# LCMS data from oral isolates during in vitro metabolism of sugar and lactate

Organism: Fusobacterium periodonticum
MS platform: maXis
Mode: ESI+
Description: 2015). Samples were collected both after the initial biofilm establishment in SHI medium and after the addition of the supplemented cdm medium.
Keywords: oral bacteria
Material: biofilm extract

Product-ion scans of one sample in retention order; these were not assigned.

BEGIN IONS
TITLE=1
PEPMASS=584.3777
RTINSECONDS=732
584.3803 100
582.4402 5
581.0289 5
576.9154 5
547.2441 5
519.8433 5
499.2597 7
472.7920 6
468.8493 5
449.9427 5
449.0840 5
446.8599 5
445.9684 5
445.8214 4
408.2849 5
399.8677 5
357.3303 4
344.8384 6
338.2731 6
332.9500 5
315.1638 6
296.1680 5
244.9729 6
243.1478 8
221.1364 7
183.0948 6
175.1050 7
168.9371 5
END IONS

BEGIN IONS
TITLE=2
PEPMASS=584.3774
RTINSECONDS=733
584.3785 100
582.7762 4
582.6224 3
582.4111 4
581.9069 4
564.5771 4
549.0517 4
543.0292 5
541.9770 4
531.5151 6
521.3007 3
517.8122 4
515.8847 3
448.9446 6
426.8363 4
422.2682 4
409.9351 4
389.1984 5
352.3030 4
333.1896 4
269.1042 5
268.2984 4
259.1105 4
237.9252 3
226.9481 4
213.1625 4
133.0856 5
109.0988 5
END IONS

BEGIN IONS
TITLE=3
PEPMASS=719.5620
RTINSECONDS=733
719.5651 37
681.8698 11
669.1813 11
591.3063 11
577.5281 22
576.5353 10
566.9630 14
566.5128 10
551.3812 11
540.4815 10
536.2747 12
441.2525 14
432.9061 10
430.9125 13
414.2742 10
402.3308 16
378.8595 13
378.2670 12
346.2330 11
306.9468 11
293.0967 11
198.0853 13
186.0799 17
184.0728 100
149.1341 14
147.1164 16
134.9973 12
106.0726 14
END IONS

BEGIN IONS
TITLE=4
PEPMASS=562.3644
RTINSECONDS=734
562.3687 100
560.5493 6
560.4387 13
560.3777 11
559.4327 13
552.3865 5
551.8908 6
515.7944 6
477.7858 5
474.3553 6
444.7671 6
424.1516 6
423.3741 5
366.2791 6
349.2168 5
291.2768 6
286.3051 5
283.2690 6
272.2114 5
271.1224 7
265.1781 5
258.2687 5
257.3101 5
257.2703 8
256.2640 5
231.0077 8
210.9744 7
133.0879 5
END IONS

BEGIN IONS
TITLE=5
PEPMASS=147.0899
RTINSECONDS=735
147.0890 30
135.1034 100
134.9657 6
134.0961 63
133.9572 8
132.0658 6
131.9594 10
124.0159 10
123.9672 8
122.0951 12
121.9654 7
120.0789 9
116.9754 9
106.0050 11
105.9532 7
103.9525 32
62.0243 5
END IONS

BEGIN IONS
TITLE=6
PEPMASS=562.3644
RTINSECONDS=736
562.3672 100
560.4385 38
560.3784 10
559.8959 11
559.4355 37
551.3813 9
548.8140 10
539.1730 7
518.3368 9
397.3643 7
303.1961 9
289.8926 7
287.1948 10
283.8219 8
279.2737 9
276.1561 8
270.9946 9
267.1522 8
264.2682 9
262.9304 8
257.2596 29
256.2635 36
240.2671 8
238.2415 9
197.0251 10
184.0655 7
123.1132 9
101.0581 8
END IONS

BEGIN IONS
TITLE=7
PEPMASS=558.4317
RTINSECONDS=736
558.4352 84
556.4775 7
540.4260 6
538.5170 9
523.3840 5
515.3651 6
482.2421 8
397.3723 6
388.7785 6
334.9502 7
311.8794 7
279.0708 6
266.2681 5
258.2661 8
257.2642 16
256.7262 5
256.2629 100
228.9975 9
219.0872 6
212.2395 5
211.1884 7
200.9513 5
194.1250 6
185.8926 5
173.0734 7
153.0014 6
135.0075 8
119.0879 7
END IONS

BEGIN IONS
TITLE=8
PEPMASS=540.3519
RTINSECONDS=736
540.3565 100
538.5828 9
538.3821 6
538.3091 4
537.8936 6
537.5656 5
521.3735 5
517.8123 5
515.5458 6
494.5570 6
492.5364 5
477.2987 5
476.3860 4
467.3249 5
428.2603 6
419.4348 4
404.9098 8
398.3726 4
366.3859 6
301.1792 5
256.2581 5
249.1175 8
246.2360 7
209.0626 5
200.9505 7
158.9604 4
135.0002 5
109.1009 7
END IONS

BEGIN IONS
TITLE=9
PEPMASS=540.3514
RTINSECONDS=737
540.3542 100
538.5818 9
537.6207 9
537.3632 5
537.1602 5
523.9170 8
498.1531 5
489.8768 6
475.2184 7
468.7718 5
456.1294 5
423.1891 5
398.3648 6
398.2377 5
368.9351 5
356.3003 5
336.9277 5
320.8672 5
300.8582 6
300.2957 6
293.1718 8
284.3017 5
270.9741 5
221.9659 5
200.9499 6
186.9144 6
177.1122 8
135.0050 7
END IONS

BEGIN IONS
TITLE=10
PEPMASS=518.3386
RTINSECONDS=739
518.3420 100
516.5093 6
516.3477 9
516.2877 7
515.5237 9
515.3939 19
490.3309 6
479.3580 10
478.3361 11
477.3389 11
476.3208 7
475.3321 9
474.2994 6
460.2791 9
453.2058 9
405.8438 8
364.8488 6
362.9277 6
342.1829 11
300.2269 7
280.2660 10
270.3367 8
267.8392 6
264.9612 9
191.0402 9
187.0723 8
174.0769 6
134.9999 9
END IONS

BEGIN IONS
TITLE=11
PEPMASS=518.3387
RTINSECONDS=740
518.3422 100
516.4009 17
516.3688 9
515.3895 14
507.3548 9
503.4041 9
495.5154 12
479.3274 7
478.3258 7
477.3258 8
475.3201 10
472.4071 10
471.2961 10
451.0391 8
442.3197 9
438.8482 8
425.2347 7
401.3019 8
342.1828 12
337.9034 11
314.9944 7
257.0741 10
241.9082 7
227.1792 9
217.1211 9
212.2426 10
191.1860 9
115.0164 9
END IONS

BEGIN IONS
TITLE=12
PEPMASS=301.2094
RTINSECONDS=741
301.2104 100
299.3481 3
295.1859 4
285.2388 3
285.1783 4
278.1641 5
276.2709 7
260.2557 3
259.2453 4
258.9506 3
258.2502 25
257.2465 12
241.8864 2
240.2328 4
212.1585 4
189.1605 3
188.1791 3
154.0816 5
146.1236 4
145.1054 5
125.0976 4
107.0836 4
103.0729 4
END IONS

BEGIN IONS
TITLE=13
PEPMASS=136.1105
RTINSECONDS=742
136.1117 100
134.0956 9
124.0780 5
123.1023 3
122.0930 5
121.0865 49
120.0805 9
106.0671 3
106.0051 6
93.0697 6
END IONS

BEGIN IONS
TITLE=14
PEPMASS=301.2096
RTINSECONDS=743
301.2120 100
299.3551 6
299.1210 4
284.1341 5
277.2567 7
276.2638 6
260.2622 5
259.2523 6
259.2038 3
258.2514 14
257.8917 2
257.2524 11
241.2462 4
241.1875 6
240.2334 4
239.8603 9
231.1407 4
230.2251 5
227.1433 6
222.2300 5
222.1766 5
215.1783 4
175.0683 4
96.0852 4
END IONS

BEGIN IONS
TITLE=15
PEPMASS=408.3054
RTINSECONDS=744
406.3611 13
376.1569 8
362.3022 17
280.2245 8
267.1755 17
266.1725 27
265.2753 10
264.2728 15
250.1761 100
236.1643 26
229.0790 8
222.1794 14
221.1735 57
220.1655 12
206.1089 12
193.1381 10
192.1315 9
184.0734 12
179.1257 9
178.1149 13
166.1191 9
164.1074 13
150.0845 8
138.0508 9
135.1184 8
133.0995 9
125.0020 10
122.0625 8
END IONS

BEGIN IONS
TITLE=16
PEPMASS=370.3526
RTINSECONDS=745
370.3553 90
344.1996 33
329.2022 38
327.2297 39
313.8510 32
301.2796 35
293.1652 33
273.2536 32
257.2177 32
248.2390 31
245.2254 32
233.2266 31
229.1995 38
228.1902 42
204.1819 43
203.1838 35
201.1617 34
200.1561 43
176.1443 35
161.1314 82
147.1158 100
135.1162 31
131.0889 35
123.1209 39
116.0625 32
109.1010 57
105.0704 39
96.0910 35
END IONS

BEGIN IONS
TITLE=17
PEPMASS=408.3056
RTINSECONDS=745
406.4313 6
364.2446 6
363.3130 7
362.3044 12
266.1732 22
264.2677 8
251.1790 16
250.1768 100
249.1752 7
248.1566 9
237.1665 9
236.1620 19
222.1751 9
221.1741 59
220.1683 7
209.1545 5
206.1501 31
192.1373 9
180.0978 6
179.1230 6
178.1191 15
165.1204 6
164.1051 18
150.0900 8
136.0718 13
135.0005 5
123.0648 6
108.0404 9
END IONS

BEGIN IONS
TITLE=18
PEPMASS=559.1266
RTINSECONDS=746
559.1340 100
556.3607 8
544.4778 11
491.9320 11
491.1333 10
481.3208 14
473.3074 11
466.8393 8
410.2943 8
406.9632 8
388.1826 11
373.0984 11
354.8557 10
316.2284 13
309.9882 9
301.2209 17
277.1130 11
270.9880 11
265.2723 13
257.2761 11
256.2643 70
222.8746 11
212.2368 10
210.9688 7
173.1093 10
173.0804 26
135.0051 12
128.9512 14
END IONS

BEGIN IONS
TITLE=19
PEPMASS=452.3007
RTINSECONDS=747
452.3024 100
450.3168 7
450.2873 9
449.3671 12
449.3123 6
449.2743 8
437.4529 9
436.1884 11
433.2298 11
432.3272 11
422.3424 10
415.2598 13
413.2547 14
408.9169 9
393.2773 12
389.2775 9
381.8759 10
365.3090 10
321.0600 11
309.2074 13
300.9856 6
252.9237 6
226.9544 14
215.1754 16
179.1471 14
179.1018 14
135.0075 18
END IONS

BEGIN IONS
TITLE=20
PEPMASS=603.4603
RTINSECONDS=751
603.4647 39
601.4930 12
601.4190 12
601.3823 15
601.3517 11
601.0255 12
600.4742 12
547.3979 16
545.5417 11
543.0159 10
475.3705 12
380.2518 13
361.2311 12
358.2330 11
357.2308 49
347.1968 12
341.2300 12
340.2192 43
339.2193 95
322.8132 15
322.2177 26
321.2085 100
250.2183 10
186.0583 10
171.1353 15
151.1338 13
150.1250 23
135.0028 18
END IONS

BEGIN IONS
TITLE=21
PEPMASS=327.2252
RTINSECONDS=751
327.2266 100
325.2743 5
325.1691 4
286.3168 10
286.2850 5
285.3060 5
266.2602 13
265.2527 6
261.0139 7
248.2440 6
215.1956 7
210.1976 5
209.1918 6
203.8720 5
196.1769 9
186.1615 6
185.1554 5
178.1706 5
177.1705 5
164.1575 6
137.0244 6
135.1138 5
135.0814 6
122.1018 5
107.0836 4
105.0666 5
93.0793 5
93.0658 6
END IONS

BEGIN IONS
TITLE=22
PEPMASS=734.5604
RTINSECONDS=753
732.6025 8
731.5972 13
731.3918 7
730.5699 7
661.1389 6
642.4362 7
630.3018 5
595.3790 6
591.5674 14
589.5528 10
574.5995 6
553.2573 6
512.8790 6
451.2292 5
423.2998 5
395.1302 7
358.1134 8
339.2806 6
327.2214 6
309.3857 6
264.2683 5
252.2657 6
185.0783 15
184.0733 100
165.1330 5
150.9308 5
149.1342 5
97.1003 8
END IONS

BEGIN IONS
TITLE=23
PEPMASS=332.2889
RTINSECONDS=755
332.2903 100
330.2393 11
304.9489 10
281.0327 11
260.1754 7
258.8833 10
243.1385 10
198.9968 7
150.1201 5
END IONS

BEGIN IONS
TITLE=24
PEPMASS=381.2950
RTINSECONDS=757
381.2967 100
379.3017 5
377.2424 4
366.9006 3
357.1952 3
343.2145 3
339.2661 2
339.1771 4
336.1646 3
324.2308 3
317.3194 2
314.1508 2
300.2304 2
295.1176 4
271.1030 2
264.2655 4
234.0823 2
220.9946 3
210.0506 4
198.9969 3
186.0122 4
184.0711 5
170.1552 5
158.9618 3
147.0079 3
127.0328 5
116.9626 4
105.0677 3
END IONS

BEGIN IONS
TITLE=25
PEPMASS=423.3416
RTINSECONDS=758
423.3418 100
421.3849 8
421.3330 8
421.2706 7
405.3119 8
405.2780 7
376.8475 7
365.2625 7
363.3329 8
349.2835 6
339.3497 6
331.2124 6
313.2021 7
310.2329 6
300.8958 8
271.2073 7
258.2685 9
258.0830 9
257.1660 11
219.2166 10
212.2336 7
191.1856 10
184.9819 8
177.0008 9
173.1326 6
171.0023 7
135.1182 10
135.0789 9
END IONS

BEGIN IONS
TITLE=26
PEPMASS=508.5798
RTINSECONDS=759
508.5791 100
506.5160 12
506.3980 13
505.3207 14
481.2719 9
474.8188 13
472.1252 10
466.3269 9
465.3346 10
431.7885 18
424.3480 8
423.3400 8
374.8913 13
374.1980 13
371.2816 15
307.3128 10
306.9710 11
287.9674 11
284.3315 11
263.1594 10
262.8269 11
258.3037 13
255.1690 15
217.0855 11
212.1060 11
155.0340 13
141.0227 12
107.9646 10
END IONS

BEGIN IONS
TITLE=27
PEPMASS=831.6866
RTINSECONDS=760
831.6908 17
829.7236 12
829.6564 19
828.7025 12
779.8168 8
775.5544 7
765.8193 8
661.9777 11
652.5927 21
650.5852 8
649.9179 8
648.5639 7
638.5673 9
610.7735 7
505.3300 7
496.9098 7
491.3092 7
481.8662 7
462.1720 7
251.2360 8
226.9511 7
205.0871 7
186.0744 8
185.0696 10
184.0731 100
148.9810 9
146.9790 20
133.9802 9
END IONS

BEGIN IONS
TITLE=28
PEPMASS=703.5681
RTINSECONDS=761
703.5718 37
699.8275 3
644.0156 3
599.1625 3
569.9476 3
564.5449 5
563.5395 4
563.4474 3
509.8633 3
448.2758 4
362.9236 5
354.9190 3
354.3006 4
325.2731 6
282.2750 3
279.1606 3
264.2695 3
260.8691 3
255.2360 3
251.2360 3
226.9541 3
185.0746 10
184.0732 100
166.0600 5
158.9616 3
135.0165 3
107.9688 3
104.1119 3
END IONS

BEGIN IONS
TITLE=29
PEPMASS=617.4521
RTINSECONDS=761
617.4559 100
615.5834 37
610.4293 24
603.0367 22
589.8892 24
582.8624 21
558.1676 23
558.0128 23
540.0029 40
500.4653 25
475.9983 23
449.9868 24
416.9765 20
393.2372 23
388.2567 21
373.8249 21
345.9775 26
295.2506 23
294.9293 25
289.9434 30
256.2608 24
244.9665 29
226.9541 21
183.9521 27
167.9787 22
149.1317 27
146.9861 24
123.1176 26
END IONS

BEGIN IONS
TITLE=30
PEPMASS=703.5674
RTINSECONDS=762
703.5674 24
701.5536 3
700.4915 2
616.4681 2
577.5197 3
564.5311 6
563.5427 10
561.5299 3
378.2713 7
341.3034 2
333.8986 2
329.1985 2
326.2742 3
325.2724 11
308.2937 5
236.9409 3
233.2273 3
226.9539 4
195.0829 3
185.0756 7
184.0736 100
158.9642 3
151.1509 3
125.1310 3
124.9986 5
121.1032 3
98.9822 2
97.0621 3
END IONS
